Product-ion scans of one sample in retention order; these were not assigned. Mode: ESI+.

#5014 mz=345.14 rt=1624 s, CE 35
|M/Z|Rel. Int.|
|---|---|
|182.92|100|
|211.20|41|
|336.54|35|
|330.77|27|
|288.64|24|
|318.78|19|
|322.49|19|
|270.21|18|
|325.96|17|
|333.55|16|
|272.39|16|
|327.07|16|
|186.93|12|
|248.19|11|

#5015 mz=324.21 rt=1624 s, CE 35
|M/Z|Rel. Int.|
|---|---|
|268.12|100|
|212.16|4|
|305.76|3|
|146.69|1|
|170.07|1|

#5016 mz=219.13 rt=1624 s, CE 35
|M/Z|Rel. Int.|
|---|---|
|201.08|100|
|173.06|75|
|131.99|37|
|201.92|1|
|209.75|1|

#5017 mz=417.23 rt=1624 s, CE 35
|M/Z|Rel. Int.|
|---|---|
|312.14|100|
|399.25|23|
|219.19|15|
|316.36|13|
|199.06|12|
|371.03|9|
|408.07|9|
|409.45|7|
|408.82|6|
|294.26|5|
|390.58|5|
|385.37|4|
|352.62|4|
|373.28|3|

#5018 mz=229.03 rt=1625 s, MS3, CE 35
|M/Z|Rel. Int.|
|---|---|
|201.18|100|
|187.07|3|
|54.41|1|

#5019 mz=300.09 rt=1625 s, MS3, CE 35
|M/Z|Rel. Int.|
|---|---|
|282.15|100|
|210.80|76|
|253.89|24|
|182.81|22|
|286.12|20|
|197.79|15|
|88.39|7|

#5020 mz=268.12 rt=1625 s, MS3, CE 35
|M/Z|Rel. Int.|
|---|---|
|212.12|100|
|252.21|9|
|224.23|3|
|121.19|2|
|119.88|1|

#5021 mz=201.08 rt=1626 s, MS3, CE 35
|M/Z|Rel. Int.|
|---|---|
|173.03|100|
|155.01|6|
|183.10|6|
|172.03|4|
|85.97|2|
|128.04|2|
|138.02|1|
|130.80|1|

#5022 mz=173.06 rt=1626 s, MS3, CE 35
|M/Z|Rel. Int.|
|---|---|
|87.02|100|
|127.98|73|
|86.04|60|
|143.07|11|
|155.06|7|
|116.98|7|
|155.97|4|
|105.00|3|
|147.50|3|
|111.82|2|
|144.76|2|
|125.00|2|
|68.87|1|

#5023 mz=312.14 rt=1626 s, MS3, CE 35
|M/Z|Rel. Int.|
|---|---|
|294.14|100|
|248.17|77|
|238.24|48|
|268.30|45|
|249.98|15|
|95.67|5|
|199.25|3|

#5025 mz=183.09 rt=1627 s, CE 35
|M/Z|Rel. Int.|
|---|---|
|164.99|100|
|146.81|50|
|128.87|9|
|141.96|7|
|68.87|1|
|110.90|1|

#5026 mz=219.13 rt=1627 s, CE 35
|M/Z|Rel. Int.|
|---|---|
|201.08|100|
|173.12|82|
|131.94|40|
|85.99|2|

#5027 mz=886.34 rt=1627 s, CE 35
|M/Z|Rel. Int.|
|---|---|
|868.46|100|
|503.16|55|
|602.04|36|
|642.28|25|
|731.43|20|
|495.43|13|
|840.52|12|
|374.29|10|
|356.06|10|
|584.20|9|
|822.87|8|
|624.20|7|
|739.37|7|
|473.07|7|

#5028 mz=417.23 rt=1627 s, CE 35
|M/Z|Rel. Int.|
|---|---|
|312.21|100|
|219.08|19|
|399.23|17|
|199.04|10|
|316.22|9|
|408.25|4|
|294.32|3|
|372.95|3|
|371.29|3|
|170.88|2|
|211.02|2|
|381.36|2|
|404.21|2|
|393.39|2|

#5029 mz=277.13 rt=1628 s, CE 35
|M/Z|Rel. Int.|
|---|---|
|260.03|100|
|232.11|85|
|261.07|16|
|231.06|12|
|216.18|10|
|109.91|8|
|193.10|8|
|110.99|6|
|157.08|4|
|156.05|4|
|211.08|3|
|192.01|3|
|215.20|2|
|237.09|2|

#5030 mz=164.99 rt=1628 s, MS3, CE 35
|M/Z|Rel. Int.|
|---|---|
|146.98|100|
|128.86|12|
|111.04|3|

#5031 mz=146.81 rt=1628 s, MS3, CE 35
|M/Z|Rel. Int.|
|---|---|
|68.90|100|
|129.04|42|
|111.04|30|

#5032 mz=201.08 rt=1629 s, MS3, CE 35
|M/Z|Rel. Int.|
|---|---|
|173.04|100|
|155.01|6|
|85.94|4|
|172.01|3|
|183.13|1|

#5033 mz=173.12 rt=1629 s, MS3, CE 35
|M/Z|Rel. Int.|
|---|---|
|86.93|100|
|127.97|61|
|85.94|37|
|69.90|4|
|143.14|4|
|156.13|3|
|59.92|3|
|116.96|2|
|131.35|2|
|88.71|2|
|125.97|2|
|59.01|1|

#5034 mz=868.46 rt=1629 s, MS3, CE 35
|M/Z|Rel. Int.|
|---|---|
|606.35|100|
|735.32|65|
|850.64|64|
|840.41|63|
|477.36|59|
|602.36|47|
|538.16|42|
|584.47|38|
|713.29|38|
|411.11|29|
|624.56|26|
|349.26|24|
|731.09|17|
|485.14|11|

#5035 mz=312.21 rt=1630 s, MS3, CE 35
|M/Z|Rel. Int.|
|---|---|
|294.28|100|
|248.20|38|
|238.22|37|
|268.31|24|
|266.07|10|
|250.31|7|
|153.06|3|
|243.17|1|

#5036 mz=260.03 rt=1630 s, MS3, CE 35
|M/Z|Rel. Int.|
|---|---|
|232.26|100|
|216.16|49|
|231.13|27|
|75.12|7|
|193.21|3|
|110.22|3|
|137.78|2|
|192.16|1|

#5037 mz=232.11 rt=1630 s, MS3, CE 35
|M/Z|Rel. Int.|
|---|---|
|215.10|100|
|214.16|91|
|161.03|51|
|160.33|20|
|172.10|8|
|187.08|5|
|111.07|3|
|149.28|3|

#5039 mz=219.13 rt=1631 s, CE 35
|M/Z|Rel. Int.|
|---|---|
|201.00|100|
|173.03|79|
|131.98|39|

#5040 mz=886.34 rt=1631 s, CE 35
|M/Z|Rel. Int.|
|---|---|
|868.37|100|
|503.14|97|
|602.17|71|
|642.37|42|
|374.12|38|
|731.34|21|
|624.42|17|
|356.11|17|
|584.23|14|
|513.20|13|
|757.53|13|
|384.21|12|
|485.04|11|
|850.56|8|

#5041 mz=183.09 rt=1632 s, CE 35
|M/Z|Rel. Int.|
|---|---|
|165.01|100|
|146.92|57|
|128.86|13|
|141.92|8|
|68.87|2|

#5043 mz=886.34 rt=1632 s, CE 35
|M/Z|Rel. Int.|
|---|---|
|503.06|100|
|602.23|93|
|868.45|91|
|869.46|90|
|603.28|80|
|504.13|49|
|642.42|40|
|374.04|37|
|643.48|33|
|624.23|23|
|732.38|22|
|731.26|20|
|625.57|17|
|758.40|13|

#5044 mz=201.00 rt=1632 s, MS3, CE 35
|M/Z|Rel. Int.|
|---|---|
|172.98|100|
|154.85|5|
|86.11|2|
|161.46|2|

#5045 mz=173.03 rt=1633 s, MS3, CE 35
|M/Z|Rel. Int.|
|---|---|
|86.99|100|
|85.97|53|
|127.96|49|
|143.06|17|
|156.07|13|
|69.93|7|
|104.92|3|
|111.91|2|
|155.04|2|
|116.98|1|
|88.84|1|

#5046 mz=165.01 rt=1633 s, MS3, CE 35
|M/Z|Rel. Int.|
|---|---|
|146.93|100|
|128.96|31|
|68.78|3|
|86.92|3|

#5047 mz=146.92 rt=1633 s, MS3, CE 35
|M/Z|Rel. Int.|
|---|---|
|68.97|100|
|128.93|27|
|85.03|8|
|147.29|7|

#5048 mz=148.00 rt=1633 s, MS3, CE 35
|M/Z|Rel. Int.|
|---|---|
|130.04|100|
|102.00|36|
|84.20|5|
|118.51|4|
|66.92|2|
|131.13|2|

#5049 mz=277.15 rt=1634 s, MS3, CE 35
|M/Z|Rel. Int.|
|---|---|
|260.10|100|
|119.91|89|
|249.05|50|
|241.31|7|
|130.81|7|
|149.36|6|
|102.81|6|
|166.20|4|
|146.77|4|
|129.96|2|
|232.99|2|
|261.01|2|

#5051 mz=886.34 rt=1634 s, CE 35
|M/Z|Rel. Int.|
|---|---|
|868.41|100|
|602.20|94|
|503.16|89|
|642.45|53|
|374.25|52|
|731.33|33|
|873.08|26|
|495.52|21|
|356.16|20|
|415.08|19|
|267.14|17|
|259.01|16|
|757.22|14|
|485.40|14|

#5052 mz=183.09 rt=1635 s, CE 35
|M/Z|Rel. Int.|
|---|---|
|165.00|100|
|146.91|41|
|128.92|10|
|141.88|8|
|69.00|1|

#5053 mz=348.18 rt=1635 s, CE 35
|M/Z|Rel. Int.|
|---|---|
|330.28|100|
|229.06|40|
|200.97|6|
|335.82|6|
|327.29|4|
|337.01|2|
|249.19|2|
|260.14|1|
|322.58|1|
|135.90|1|
|289.62|1|
|118.97|1|

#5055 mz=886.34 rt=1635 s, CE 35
|M/Z|Rel. Int.|
|---|---|
|602.30|100|
|603.21|96|
|504.33|83|
|374.40|70|
|713.27|55|
|732.31|49|
|868.25|45|
|285.36|28|
|731.24|21|
|704.24|18|
|739.47|18|
|458.17|18|
|485.08|14|
|503.40|13|

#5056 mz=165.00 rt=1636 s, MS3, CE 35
|M/Z|Rel. Int.|
|---|---|
|146.96|100|
|128.99|27|

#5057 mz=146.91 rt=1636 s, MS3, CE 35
|M/Z|Rel. Int.|
|---|---|
|69.00|100|
|81.02|39|

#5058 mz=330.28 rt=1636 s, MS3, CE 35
|M/Z|Rel. Int.|
|---|---|
|312.15|100|
|245.15|32|
|313.20|28|
|295.31|16|
|215.13|15|
|239.22|4|
|270.23|3|
|268.27|2|
|229.07|2|
|302.02|2|
|200.97|1|
|174.33|1|

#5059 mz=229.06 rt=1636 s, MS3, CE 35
|M/Z|Rel. Int.|
|---|---|
|201.12|100|
|212.23|8|
|110.52|2|

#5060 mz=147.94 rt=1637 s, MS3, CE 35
|M/Z|Rel. Int.|
|---|---|
|130.01|100|
|102.00|22|
|83.95|1|

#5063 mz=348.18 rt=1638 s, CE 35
|M/Z|Rel. Int.|
|---|---|
|330.20|100|
|229.01|31|
|201.12|3|
|336.37|2|
|338.98|2|
|294.97|2|
|289.00|1|
|259.35|1|

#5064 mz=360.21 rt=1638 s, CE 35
|M/Z|Rel. Int.|
|---|---|
|213.07|100|
|262.22|19|
|147.96|13|
|246.95|9|
|167.65|6|
|212.47|6|
|129.96|5|
|245.01|2|

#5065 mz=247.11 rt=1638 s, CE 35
|M/Z|Rel. Int.|
|---|---|
|115.99|100|
|229.01|41|
|230.09|35|
|103.93|28|
|201.18|10|
|199.22|10|
|182.19|7|
|210.91|5|
|219.02|3|
|181.07|3|
|131.82|3|
|212.01|2|
|217.99|2|
|186.58|1|

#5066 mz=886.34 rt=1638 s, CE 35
|M/Z|Rel. Int.|
|---|---|
|503.09|100|
|602.19|90|
|868.41|87|
|869.38|84|
|504.14|66|
|603.20|61|
|373.75|44|
|874.84|29|
|385.52|28|
|841.49|23|
|713.18|20|
|356.19|20|
|731.15|17|
|642.90|17|

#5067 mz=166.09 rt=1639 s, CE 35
|M/Z|Rel. Int.|
|---|---|
|119.98|100|
|148.94|10|
|147.85|2|

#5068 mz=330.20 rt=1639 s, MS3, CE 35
|M/Z|Rel. Int.|
|---|---|
|312.18|100|
|245.18|38|
|313.25|32|
|215.13|17|
|295.12|10|
|283.91|6|
|270.19|3|
|225.02|3|
|183.06|2|
|229.10|2|
|239.15|1|

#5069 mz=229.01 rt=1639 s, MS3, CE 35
|M/Z|Rel. Int.|
|---|---|
|201.05|100|
|211.93|10|
|175.12|1|

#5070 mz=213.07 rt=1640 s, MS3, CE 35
|M/Z|Rel. Int.|
|---|---|
|185.17|100|
|131.64|2|

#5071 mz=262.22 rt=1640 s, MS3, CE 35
|M/Z|Rel. Int.|
|---|---|
|244.04|100|
|102.96|11|
|158.94|10|
|175.12|9|
|132.01|7|
|167.28|6|
|160.23|6|
|225.03|5|
|98.66|5|
|176.02|4|
|215.93|2|
|232.11|2|
|100.10|1|

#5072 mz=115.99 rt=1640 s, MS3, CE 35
|M/Z|Rel. Int.|
|---|---|
|69.93|100|

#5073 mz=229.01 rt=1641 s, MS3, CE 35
|M/Z|Rel. Int.|
|---|---|
|212.00|100|
|187.06|92|
|181.03|91|
|200.59|32|
|201.27|31|
|183.03|30|
|125.73|24|
|90.83|10|
|99.00|10|
|172.87|7|

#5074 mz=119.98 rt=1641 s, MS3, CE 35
|M/Z|Rel. Int.|
|---|---|
|93.05|100|
|91.09|35|
|103.04|35|
|120.00|9|

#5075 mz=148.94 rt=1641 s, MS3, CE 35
|M/Z|Rel. Int.|
|---|---|
|130.83|100|

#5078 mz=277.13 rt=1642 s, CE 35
|M/Z|Rel. Int.|
|---|---|
|259.14|100|
|231.11|84|
|109.96|14|
|215.13|13|
|192.06|8|
|156.04|6|
|235.34|4|
|137.80|4|
|210.02|3|
|213.40|2|

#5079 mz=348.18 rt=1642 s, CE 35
|M/Z|Rel. Int.|
|---|---|
|330.19|100|
|229.07|48|
|342.02|6|
|201.20|2|
|332.61|2|
|235.25|2|
|128.87|1|
|265.01|1|
|340.83|1|
|322.27|1|
|311.89|1|
|276.26|1|
|331.12|1|

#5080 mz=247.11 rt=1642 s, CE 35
|M/Z|Rel. Int.|
|---|---|
|115.99|100|
|230.13|38|
|229.12|32|
|103.94|22|
|199.08|11|
|201.20|5|
|210.92|5|
|218.82|4|
|212.20|4|
|238.62|3|
|181.05|3|
|182.03|2|
|226.77|2|
|205.22|1|

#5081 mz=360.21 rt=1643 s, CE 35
|M/Z|Rel. Int.|
|---|---|
|213.00|100|
|185.12|14|
|342.15|8|
|262.26|7|
|148.05|6|
|247.10|6|
|347.26|5|
|351.04|3|
|354.16|3|
|343.18|2|
|337.73|2|
|346.05|2|
|152.13|2|
|201.19|2|

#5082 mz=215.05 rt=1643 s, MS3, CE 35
|M/Z|Rel. Int.|
|---|---|
|187.10|100|
|172.11|14|
|197.28|9|
|131.95|8|
|153.15|3|
|169.19|2|
|86.05|2|
|155.18|1|

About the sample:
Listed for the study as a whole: food metagenome, blank sample
MS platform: LTQ-FT (Thermo Fisher Scientific)
Run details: organism: food metagenome; food: Pork hum
Study: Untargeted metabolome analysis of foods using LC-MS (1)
